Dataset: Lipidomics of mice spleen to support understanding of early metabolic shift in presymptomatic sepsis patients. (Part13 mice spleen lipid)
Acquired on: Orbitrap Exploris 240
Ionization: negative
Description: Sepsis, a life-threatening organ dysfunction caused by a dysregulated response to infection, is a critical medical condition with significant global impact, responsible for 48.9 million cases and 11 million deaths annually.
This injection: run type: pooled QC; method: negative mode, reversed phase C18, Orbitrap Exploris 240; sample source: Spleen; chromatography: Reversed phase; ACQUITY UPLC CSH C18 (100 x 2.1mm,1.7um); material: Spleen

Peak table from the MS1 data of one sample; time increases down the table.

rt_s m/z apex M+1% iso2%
30 320.886 3.6e5 7 -
31 232.764 9.7e5 - -
31 234.761 6.1e5 - -
31 230.766 4.7e5 - -
31 255.770 3.3e5 - -
32 215.868 4.4e5 - -
32 217.866 2.6e5 - -
33 205.840 1.9e6 - -
33 207.837 1.9e6 - -
35 248.960 1.0e6 5 -
35 316.948 1.0e6 7 -
35 452.923 7.5e5 8 -
35 520.910 7.2e5 8 -
35 588.897 7.0e5 12 -
35 384.935 6.9e5 8 -
35 656.885 4.2e5 - -
35 604.872 3.4e5 - -
35 724.872 3.0e5 - -
35 672.859 2.8e5 - -
35 536.884 2.8e5 - -
36 446.092 3.4e5 - -
36 467.100 2.8e5 - -
37 444.094 3.7e5 - -
37 394.890 7.9e5 10 23
37 397.889 5.1e5 13 -
37 378.918 3.7e5 - -
37 329.902 2.6e5 - -
38 282.989 5.5e5 - -
38 326.903 5.0e5 10 23
38 251.966 4.6e5 - -
38 242.943 3.5e5 - -
38 260.932 3.3e5 - -
38 258.916 2.9e5 - -
38 253.964 2.8e5 - -
39 228.960 1.0e6 13 76
39 283.006 6.4e5 - -
39 403.032 3.4e5 - -
39 461.978 3.3e5 30 -
39 431.985 3.2e5 - -
39 325.017 2.7e5 18 -
